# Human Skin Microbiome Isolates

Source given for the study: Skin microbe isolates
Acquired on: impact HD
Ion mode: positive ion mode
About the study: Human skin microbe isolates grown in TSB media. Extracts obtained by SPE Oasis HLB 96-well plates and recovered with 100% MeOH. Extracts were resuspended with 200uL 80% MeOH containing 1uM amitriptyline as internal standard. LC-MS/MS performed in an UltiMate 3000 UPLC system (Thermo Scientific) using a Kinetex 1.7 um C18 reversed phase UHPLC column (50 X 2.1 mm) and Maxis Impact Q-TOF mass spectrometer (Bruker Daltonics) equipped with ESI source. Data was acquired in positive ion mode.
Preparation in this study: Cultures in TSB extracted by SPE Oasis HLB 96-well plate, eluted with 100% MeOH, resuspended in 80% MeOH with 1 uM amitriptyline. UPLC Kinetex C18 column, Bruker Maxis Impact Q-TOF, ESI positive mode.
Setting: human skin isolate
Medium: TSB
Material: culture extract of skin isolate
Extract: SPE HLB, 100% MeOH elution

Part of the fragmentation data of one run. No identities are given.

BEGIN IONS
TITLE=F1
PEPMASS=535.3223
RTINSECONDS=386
535.3214 100
479.2573 8
480.2583 3
497.2773 3
405.1814 2
307.0967 2
532.3815 2
385.2277 2
279.1406 2
533.3515 1
END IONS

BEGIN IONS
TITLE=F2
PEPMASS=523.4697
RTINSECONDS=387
523.4672 100
95.0508 47
109.0685 33
137.1052 19
111.0827 19
123.0846 17
207.1902 15
83.0498 14
97.0659 12
85.0634 10
END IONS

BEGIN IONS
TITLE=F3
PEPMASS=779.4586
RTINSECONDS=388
523.4684 100
779.4576 73
524.4720 27
111.0843 5
137.1038 5
151.1214 4
109.0686 3
299.2462 3
723.3983 2
95.0513 2
END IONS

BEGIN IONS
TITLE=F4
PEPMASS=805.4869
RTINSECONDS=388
283.0043 100
523.4693 25
805.4865 16
284.0078 11
524.4696 10
264.9926 5
545.4507 3
802.4764 3
803.5002 2
301.0182 2
END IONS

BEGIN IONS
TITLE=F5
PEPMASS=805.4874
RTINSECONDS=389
283.0044 100
523.4677 22
805.4886 13
524.4687 6
284.0092 6
545.4522 4
264.9919 3
95.0503 2
301.0195 1
285.0068 1
END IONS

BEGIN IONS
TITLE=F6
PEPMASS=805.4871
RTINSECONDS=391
283.0042 100
523.4695 22
805.4913 13
284.0071 8
524.4703 7
285.0089 3
264.9965 3
203.0318 3
525.4776 3
545.4552 2
END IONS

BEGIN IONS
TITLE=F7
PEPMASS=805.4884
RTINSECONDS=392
283.0046 100
523.4683 20
805.4882 13
524.4716 7
284.0066 7
285.0141 4
264.9935 3
739.4600 3
525.4786 3
545.4487 3
END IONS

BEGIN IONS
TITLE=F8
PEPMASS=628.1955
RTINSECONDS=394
355.0592 100
299.0478 65
223.0448 63
284.9957 53
356.0616 43
225.0244 37
359.0180 35
357.0583 27
300.0491 19
371.0935 18
END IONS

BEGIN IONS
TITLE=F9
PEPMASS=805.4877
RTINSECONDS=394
283.0044 100
523.4666 17
805.4880 16
524.4734 8
284.0070 6
801.5192 4
264.9932 4
285.0110 3
802.5233 3
803.5020 3
END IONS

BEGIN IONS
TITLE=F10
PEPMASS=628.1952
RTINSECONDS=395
355.0592 100
299.0478 61
223.0441 56
284.9946 48
356.0603 35
225.0242 32
359.0177 30
357.0569 20
300.0495 14
285.9959 14
END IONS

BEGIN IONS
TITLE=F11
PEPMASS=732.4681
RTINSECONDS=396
732.4677 100
730.4537 25
676.4072 6
677.4088 2
674.3865 2
602.3269 1
194.9814 1
105.0366 1
678.4156 1
122.0643 1
END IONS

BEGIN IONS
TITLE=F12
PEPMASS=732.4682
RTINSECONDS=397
732.4675 100
730.4519 25
676.4023 7
677.4082 2
674.3874 1
602.3297 1
194.9809 1
675.3920 1
620.3382 1
678.4113 1
END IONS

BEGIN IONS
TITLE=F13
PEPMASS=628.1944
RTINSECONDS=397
355.0597 100
223.0444 65
299.0484 63
225.0246 43
284.9947 43
359.0176 39
625.0327 34
356.0579 29
357.0581 24
224.0446 20
END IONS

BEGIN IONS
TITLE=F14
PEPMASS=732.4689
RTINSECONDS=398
732.4686 100
730.4523 41
676.4034 7
674.3867 3
677.4103 3
194.9824 2
602.3332 1
675.3864 1
678.4128 1
620.3383 1
END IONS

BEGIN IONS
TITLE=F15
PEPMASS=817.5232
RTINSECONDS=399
817.5218 100
761.4579 3
523.4758 2
645.4101 2
814.5380 2
815.5139 1
762.4598 1
815.3965 1
665.4227 1
743.4475 1
END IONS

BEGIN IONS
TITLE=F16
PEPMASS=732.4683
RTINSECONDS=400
732.4679 100
730.4533 79
194.9805 7
676.4037 7
674.3870 5
677.4081 2
675.3915 2
537.4883 1
279.1401 1
602.3244 1
END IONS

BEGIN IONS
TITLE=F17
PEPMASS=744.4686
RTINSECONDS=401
744.4677 100
688.4006 5
689.4116 2
690.4156 1
741.4561 1
194.9850 1
632.3328 1
198.9553 1
298.1278 1
END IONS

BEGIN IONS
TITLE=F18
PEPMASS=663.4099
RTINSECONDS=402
663.4085 100
607.3452 9
608.3497 3
533.2670 1
551.2823 1
279.1432 1
609.3528 1
495.4326 1
311.2834 1
END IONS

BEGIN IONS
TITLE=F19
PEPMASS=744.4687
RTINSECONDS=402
744.4686 100
688.4048 7
689.4120 3
690.4114 2
194.9818 1
632.3337 1
614.3333 1
198.9513 1
298.1324 1
741.4464 1
END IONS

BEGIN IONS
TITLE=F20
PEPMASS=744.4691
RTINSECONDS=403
744.4688 100
688.4049 5
689.4086 2
690.4167 1
194.9794 1
614.3279 1
691.4256 1
198.9542 1
632.3426 1
344.1371 1
END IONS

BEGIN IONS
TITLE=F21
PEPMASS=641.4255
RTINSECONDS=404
289.1301 100
317.1258 75
261.0600 72
263.0755 71
307.0676 71
233.0626 67
215.0495 65
279.0726 55
219.0448 54
187.0537 49
END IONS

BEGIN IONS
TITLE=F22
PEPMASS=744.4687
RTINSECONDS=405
744.4673 100
688.4023 6
194.9815 5
689.4069 2
690.4185 2
741.4542 2
614.3257 2
198.9521 2
740.4624 1
632.3368 1
END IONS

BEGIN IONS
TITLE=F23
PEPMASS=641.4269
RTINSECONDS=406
289.1295 100
215.0495 86
317.1252 75
261.0591 69
307.0674 68
233.0631 67
263.0755 59
279.0717 55
219.0455 47
391.2028 41
END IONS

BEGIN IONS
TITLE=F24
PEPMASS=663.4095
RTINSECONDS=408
663.4087 100
279.1415 8
607.3448 7
608.3495 3
407.2355 2
151.0465 2
533.2698 1
495.2606 1
495.4392 1
280.1422 1
END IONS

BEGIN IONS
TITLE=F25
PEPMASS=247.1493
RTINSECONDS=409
124.0568 100
148.0601 27
120.0498 14
165.0885 12
154.0471 10
98.0262 7
107.0279 6
83.0245 4
103.0211 4
105.0380 3
END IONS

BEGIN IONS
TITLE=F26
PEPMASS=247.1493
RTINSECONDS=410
124.0573 100
148.0601 21
120.0498 11
165.0895 11
154.0469 10
98.0256 9
107.0272 8
125.0576 5
172.0898 3
65.9933 3
END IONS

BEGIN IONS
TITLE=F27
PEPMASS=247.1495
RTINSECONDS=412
124.0566 100
148.0605 22
120.0507 20
154.0465 11
165.0884 10
107.0269 9
125.0603 6
153.0394 5
83.0233 5
98.0255 4
END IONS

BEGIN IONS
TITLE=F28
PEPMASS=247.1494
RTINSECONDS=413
124.0567 100
148.0598 29
120.0504 17
154.0492 11
107.0294 10
165.0896 8
83.0248 7
98.0258 6
103.0218 5
125.0625 5
END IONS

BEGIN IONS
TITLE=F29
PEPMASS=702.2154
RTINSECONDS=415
355.0594 100
299.0483 59
359.0187 47
223.0444 41
284.9955 38
356.0603 35
194.9808 33
429.0819 20
357.0563 19
225.0252 18
END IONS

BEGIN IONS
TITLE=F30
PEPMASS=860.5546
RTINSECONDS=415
860.5547 100
858.5381 25
804.4891 3
523.4689 1
805.4927 1
524.4718 1
803.4727 1
802.4670 1
858.2271 1
857.1944 1
END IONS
